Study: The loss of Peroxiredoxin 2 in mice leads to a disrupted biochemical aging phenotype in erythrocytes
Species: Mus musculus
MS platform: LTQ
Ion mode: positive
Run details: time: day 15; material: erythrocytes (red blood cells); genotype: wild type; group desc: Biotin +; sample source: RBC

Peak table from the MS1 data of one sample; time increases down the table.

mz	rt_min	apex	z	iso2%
508.2	5.33	2.0e4	-	-
734.4	5.33	2.0e4	-	-
730.9	5.33	1.8e4	-	-
705.6	5.33	1.6e4	-	-
473.6	5.33	1.5e4	-	-
598.2	5.33	1.1e4	-	-
825.7	5.33	6.7e4	-	-
835.1	5.33	6.6e4	-	-
829.5	5.33	5.6e4	-	-
802.8	5.33	3.5e4	-	-
839.8	5.33	3.2e4	-	-
824.8	5.33	3.2e4	-	-
591.3	5.33	2.8e4	-	-
610.3	5.33	2.1e4	-	-
778.4	5.33	1.6e4	-	-
644.5	5.33	1.4e4	-	-
738.7	5.33	1.4e4	-	-
685.8	5.33	1.1e4	-	-
383.2	5.34	6.2e4	-	-
387.3	5.34	5.8e4	-	-
390.4	5.34	5.4e4	-	-
286.1	5.34	4.2e4	-	-
412.5	5.34	3.9e4	-	-
494.2	5.34	3.1e4	-	-
159.1	5.34	2.8e4	-	-
510.3	5.34	2.7e4	-	-
667.3	5.34	2.7e4	-	-
160.3	5.34	2.6e4	-	-
848.6	5.34	2.4e4	-	-
483.3	5.34	1.9e4	-	-
681.6	5.34	1.6e4	-	-
487.5	5.34	1.5e4	-	-
407.4	5.35	5.5e4	-	-
308.1	5.35	4.9e4	-	-
164.2	5.35	3.6e4	-	-
513.2	5.35	3.1e4	-	-
763.7	5.35	2.6e4	-	-
837.5	5.35	2.4e4	-	-
847.8	5.35	2.1e4	-	-
501.2	5.35	2.0e4	-	-
699.6	5.35	1.9e4	-	-
710.5	5.35	1.9e4	-	-
573.6	5.35	1.6e4	-	-
222.1	5.35	1.6e4	-	-
137.1	5.35	1.5e4	-	-
903.7	5.35	1.2e4	-	-
128.2	5.35	1.1e4	-	-
506.2	5.35	3.8e4	-	-
453.3	5.35	3.2e4	-	-
744.5	5.35	3.0e4	-	-
809.7	5.35	3.0e4	-	-
374.3	5.35	2.5e4	-	-
650.2	5.35	1.8e4	-	-
552.4	5.35	1.7e4	-	-
651.5	5.35	1.6e4	-	-
403.3	5.36	4.5e4	-	-
646.0	5.36	3.4e4	-	-
748.9	5.36	2.2e4	-	-
668.7	5.37	3.8e4	-	-
270.1	5.37	2.9e4	-	-
788.7	5.37	2.8e4	-	-
787.7	5.37	2.6e4	-	-
797.7	5.37	2.1e4	-	-
708.5	5.37	2.1e4	-	-
904.3	5.37	1.8e4	-	-
163.3	5.37	1.7e4	-	-
877.4	5.37	1.6e4	-	-
690.1	5.37	1.4e4	-	-
906.6	5.37	1.1e4	-	-
785.7	5.37	7.1e4	1	-
385.3	5.37	6.3e4	-	-
345.2	5.37	5.2e4	-	-
337.1	5.37	4.4e4	-	-
293.2	5.37	4.3e4	-	-
271.2	5.37	4.3e4	-	-
700.1	5.37	3.7e4	-	-
665.6	5.37	3.0e4	-	-
880.6	5.37	2.2e4	1	-
288.1	5.38	6.0e4	-	-
785.5	5.38	5.5e4	1	-
287.2	5.38	5.3e4	-	-
309.2	5.38	4.6e4	-	-
437.2	5.38	4.5e4	-	-
372.3	5.38	4.2e4	-	-
337.4	5.38	3.1e4	-	-
208.2	5.38	3.1e4	-	-
858.2	5.38	2.6e4	-	-
571.9	5.38	2.1e4	-	-
238.3	5.38	2.0e4	-	-
800.6	5.38	1.6e4	-	-
879.4	5.38	1.6e4	-	-
449.4	5.39	6.8e4	-	-
804.5	5.39	6.2e4	-	-
379.1	5.39	4.4e4	-	-
700.4	5.39	3.8e4	-	-
527.6	5.39	3.6e4	-	-
576.4	5.39	3.6e4	-	-
537.4	5.39	3.6e4	-	-
533.5	5.39	3.3e4	-	-
467.6	5.39	3.2e4	-	-
581.5	5.39	3.0e4	-	-
646.5	5.39	2.5e4	-	-
153.1	5.39	2.4e4	-	-
254.2	5.39	2.3e4	-	-
902.1	5.39	2.2e4	-	-
875.5	5.39	2.1e4	-	-
672.4	5.39	2.0e4	-	-
670.7	5.39	2.0e4	-	-
736.3	5.39	1.7e4	-	-
702.4	5.39	1.6e4	-	-
445.3	5.39	7.1e4	-	-
814.4	5.39	4.8e4	-	-
519.5	5.39	3.6e4	-	-
828.5	5.39	3.3e4	-	-
808.6	5.39	3.2e4	-	-
621.3	5.39	3.1e4	-	-
448.2	5.39	3.0e4	-	-
505.7	5.39	2.9e4	-	-
491.4	5.39	2.9e4	-	-
480.3	5.39	2.6e4	-	-
818.4	5.39	2.5e4	-	-
722.8	5.39	2.2e4	-	-
494.3	5.39	2.2e4	-	-
802.3	5.39	2.1e4	-	-
586.4	5.39	2.0e4	-	-
749.5	5.39	1.7e4	-	-
731.5	5.39	1.5e4	-	-
740.3	5.40	7.4e4	-	-
412.0	5.40	5.7e4	-	-
466.1	5.40	5.3e4	1	-
264.2	5.40	5.2e4	-	-
440.2	5.40	5.1e4	-	-
269.2	5.40	4.0e4	-	-
842.6	5.40	3.1e4	-	-
618.0	5.40	2.8e4	-	-
819.3	5.40	2.6e4	-	-
492.2	5.40	2.2e4	-	-
840.6	5.40	2.1e4	-	-
709.9	5.40	1.6e4	-	-
436.2	5.41	5.5e4	-	-
392.1	5.41	5.0e4	-	-
463.6	5.41	4.8e4	-	-
215.3	5.41	4.1e4	-	-
843.2	5.41	2.8e4	-	-
465.2	5.41	2.7e4	-	-
351.3	5.41	2.6e4	-	-
562.2	5.41	2.1e4	-	-
564.3	5.41	2.1e4	-	-
697.7	5.41	2.0e4	-	-
776.4	5.41	1.6e4	-	-
410.2	5.41	6.9e4	-	-
300.2	5.41	6.5e4	-	-
488.3	5.41	4.4e4	-	-
534.2	5.41	4.1e4	-	-
493.4	5.41	3.8e4	-	-
268.2	5.41	2.8e4	-	-
878.6	5.41	2.4e4	-	-
831.1	5.41	2.4e4	-	-
658.5	5.41	2.3e4	-	-
849.1	5.41	2.3e4	-	-
497.3	5.41	2.2e4	-	-
255.2	5.42	3.5e4	-	-
676.8	5.42	1.6e4	-	-
316.1	5.43	6.4e4	-	-
568.5	5.43	5.0e4	1	-
741.4	5.43	3.9e4	-	-
285.2	5.43	3.9e4	-	-
582.2	5.43	2.6e4	-	-
535.3	5.43	2.4e4	-	-
752.6	5.43	2.3e4	-	-
648.2	5.43	2.1e4	-	-
747.7	5.43	2.1e4	-	-
614.3	5.43	2.0e4	-	-
781.4	5.43	1.8e4	-	-
475.4	5.43	7.3e4	-	-
263.2	5.43	6.9e4	-	-
566.4	5.43	4.0e4	-	-
647.4	5.43	2.7e4	-	-
571.2	5.43	2.4e4	-	-
649.6	5.43	2.1e4	-	-
523.2	5.43	2.0e4	-	-
688.8	5.43	1.9e4	-	-
699.2	5.43	1.7e4	-	-
460.3	5.44	5.6e4	-	-
422.1	5.44	5.6e4	-	-
438.3	5.44	5.2e4	-	-
461.2	5.44	4.7e4	-	-
455.1	5.44	4.7e4	-	-
439.3	5.44	4.6e4	-	-
404.2	5.44	4.2e4	-	-
343.2	5.44	3.8e4	-	-
778.5	5.44	3.7e4	-	-
775.8	5.44	3.4e4	-	-
495.7	5.44	3.3e4	-	-
462.2	5.44	3.2e4	-	-
388.2	5.44	3.2e4	-	-
793.4	5.44	2.6e4	-	-
848.0	5.44	1.8e4	-	-
695.6	5.44	1.6e4	-	-
542.3	5.44	7.3e4	1	-
467.7	5.44	6.3e4	-	-
854.3	5.44	4.5e4	-	-
489.3	5.44	4.3e4	-	-
797.6	5.44	3.5e4	-	-
284.2	5.44	3.4e4	-	-
646.8	5.44	3.3e4	-	-
465.5	5.44	3.1e4	-	-
570.4	5.44	3.0e4	-	-
874.6	5.44	2.3e4	-	-
609.3	5.44	2.1e4	-	-
868.6	5.44	1.4e4	-	-
659.5	5.44	1.2e4	-	-
554.3	5.45	7.4e4	-	-
637.3	5.45	5.7e4	1	-
452.2	5.45	4.2e4	-	-
758.7	5.45	4.1e4	-	-
491.4	5.45	4.1e4	-	-
838.4	5.45	3.7e4	-	-
485.3	5.45	2.8e4	-	-
837.4	5.45	2.8e4	-	-
490.3	5.45	2.8e4	-	-
240.2	5.45	2.7e4	-	-
781.8	5.45	2.7e4	-	-
536.2	5.45	2.4e4	-	-
862.4	5.45	2.2e4	-	-
858.8	5.45	2.1e4	-	-
809.5	5.45	2.1e4	-	-
839.1	5.45	2.1e4	-	-
158.2	5.45	1.8e4	-	-
252.2	5.45	1.5e4	-	-
328.2	5.46	7.2e4	-	-
653.8	5.46	6.2e4	1	-
549.3	5.46	6.1e4	-	-
408.3	5.46	4.7e4	-	-
421.2	5.46	4.7e4	-	-
553.6	5.46	4.7e4	-	-
666.3	5.46	4.2e4	-	-
486.2	5.46	3.9e4	-	-
826.6	5.46	3.7e4	1	-
759.6	5.46	3.6e4	-	-
538.4	5.46	3.1e4	-	-
516.1	5.46	2.9e4	-	-
874.2	5.46	2.7e4	-	-
877.6	5.46	2.2e4	-	-
899.4	5.46	1.6e4	-	-
595.5	5.46	6.3e4	1	-
379.2	5.46	4.8e4	-	-
283.2	5.46	3.6e4	-	-
683.8	5.46	3.2e4	1	-
824.3	5.46	2.9e4	-	-
779.4	5.46	2.0e4	-	-
275.2	5.46	1.7e4	-	-
884.1	5.46	1.4e4	-	-
796.5	5.47	6.2e4	-	-
639.5	5.47	5.0e4	1	-
718.7	5.47	5.0e4	1	-
815.5	5.47	4.6e4	-	-
499.2	5.47	4.3e4	-	-
746.7	5.47	4.1e4	-	-
513.6	5.47	2.4e4	-	-
869.5	5.47	2.4e4	-	-
561.4	5.47	2.2e4	-	-
703.2	5.47	2.1e4	-	-
317.4	5.48	6.7e4	-	-
375.3	5.48	6.5e4	-	-
365.2	5.48	6.4e4	-	-
369.6	5.48	6.4e4	-	-
830.4	5.48	6.0e4	-	-
338.1	5.48	5.7e4	-	-
850.4	5.48	5.6e4	-	-
325.9	5.48	5.4e4	-	-
851.5	5.48	5.1e4	1	-
371.2	5.48	5.0e4	-	-
717.3	5.48	4.9e4	1	-
746.4	5.48	3.9e4	-	-
577.4	5.48	3.4e4	-	-
861.5	5.48	3.1e4	-	-
506.2	5.48	3.1e4	-	-
550.3	5.48	3.0e4	-	-
724.1	5.48	3.0e4	-	-
713.2	5.48	2.8e4	-	-
738.5	5.48	2.8e4	-	-
702.3	5.48	2.7e4	-	-
822.6	5.48	2.3e4	-	-
579.3	5.48	2.2e4	-	-
574.3	5.48	2.2e4	-	-
225.2	5.48	2.1e4	-	-
674.6	5.48	2.0e4	-	-
162.0	5.48	1.9e4	-	-
648.0	5.48	1.7e4	-	-
685.7	5.48	1.3e4	-	-
468.1	5.48	6.7e4	-	-
477.4	5.48	5.8e4	-	-
168.1	5.48	4.0e4	-	-
509.5	5.48	4.0e4	-	-
407.9	5.48	3.7e4	-	-
578.4	5.48	3.3e4	-	-
819.6	5.48	2.9e4	-	-
568.3	5.48	2.5e4	-	-
373.3	5.48	2.3e4	-	-
689.4	5.48	1.9e4	-	-
847.5	5.48	1.9e4	-	-
872.4	5.48	1.9e4	-	-
176.1	5.48	1.5e4	-	-
563.5	5.48	1.4e4	-	-
163.4	5.48	1.3e4	-	-
504.2	5.49	7.2e4	-	-
152.1	5.49	6.1e4	-	-
453.4	5.49	5.1e4	-	-
166.1	5.49	4.8e4	-	-
482.1	5.49	4.7e4	-	-
505.3	5.49	4.2e4	-	-
325.3	5.49	4.1e4	-	-
423.4	5.49	3.1e4	-	-
846.0	5.49	2.9e4	-	-
364.1	5.49	2.6e4	-	-
891.7	5.49	2.4e4	-	-
170.2	5.49	2.0e4	-	-
650.2	5.49	1.9e4	-	-
788.5	5.49	1.6e4	-	-
658.1	5.49	1.6e4	-	-
500.3	5.50	7.0e4	-	-
320.2	5.50	5.5e4	-	-
780.5	5.50	4.0e4	-	-
648.4	5.50	3.1e4	-	-
157.2	5.50	2.9e4	-	-
288.0	5.50	2.6e4	-	-
649.3	5.50	2.4e4	-	-
178.1	5.50	2.4e4	-	-
231.1	5.50	1.8e4	-	-
277.2	5.50	1.6e4	-	-
791.4	5.50	6.2e4	-	-
321.2	5.50	5.1e4	-	-
902.5	5.50	3.9e4	-	-
516.4	5.50	3.2e4	-	-
842.5	5.50	2.9e4	1	-
656.0	5.50	2.6e4	-	-
218.1	5.50	2.5e4	-	-
514.3	5.50	2.3e4	-	-
900.3	5.50	2.3e4	-	-
564.6	5.50	2.1e4	-	-
604.4	5.50	2.0e4	-	-
163.1	5.50	1.9e4	-	-
880.3	5.50	1.8e4	-	-
267.3	5.50	1.7e4	-	-
253.2	5.50	1.7e4	-	-
247.1	5.50	1.6e4	-	-
787.8	5.50	1.6e4	-	-
237.1	5.50	1.6e4	-	-
411.0	5.51	7.7e4	-	-
607.6	5.51	5.9e4	-	-
609.6	5.51	3.8e4	-	-
403.4	5.51	2.8e4	-	-
560.3	5.51	2.7e4	-	-
708.3	5.51	1.9e4	-	-
422.2	5.51	1.8e4	-	-
554.2	5.51	1.8e4	-	-
520.5	5.51	1.7e4	-	-
498.3	5.52	4.7e4	-	-
721.6	5.52	4.1e4	-	-
813.3	5.52	4.1e4	-	-
764.0	5.52	3.9e4	-	-
610.4	5.52	3.2e4	-	-
632.4	5.52	2.3e4	1	-
127.2	5.52	2.0e4	-	-
334.3	5.52	1.8e4	-	-
603.5	5.52	1.7e4	-	-
390.4	5.53	3.9e4	-	-
778.0	5.53	2.7e4	-	-
779.1	5.53	2.3e4	-	-
155.1	5.53	2.0e4	-	-
719.7	5.53	1.7e4	-	-
236.2	5.53	1.5e4	-	-
250.3	5.53	1.2e4	-	-
262.2	5.53	1.0e4	-	-
798.5	5.53	4.1e4	1	-
594.4	5.53	3.5e4	-	-
878.5	5.53	2.9e4	-	-
644.3	5.53	2.8e4	-	-
870.3	5.53	2.5e4	-	-
488.3	5.53	2.2e4	-	-
751.6	5.53	2.1e4	-	-
190.1	5.53	2.0e4	-	-
556.3	5.54	6.0e4	-	-
636.5	5.54	5.6e4	1	-
685.5	5.54	5.1e4	1	-
377.3	5.54	4.6e4	-	-
412.5	5.54	4.6e4	-	-
600.5	5.54	4.3e4	-	-
876.5	5.54	4.1e4	-	-
824.6	5.54	3.1e4	-	-
605.5	5.54	3.1e4	-	-
561.5	5.54	2.9e4	-	-
800.9	5.54	2.8e4	-	-
693.6	5.54	2.0e4	-	-
687.6	5.54	2.0e4	-	-
658.5	5.54	1.9e4	-	-
776.5	5.54	1.9e4	-	-
552.2	5.55	7.5e4	-	-
337.1	5.55	5.9e4	-	-
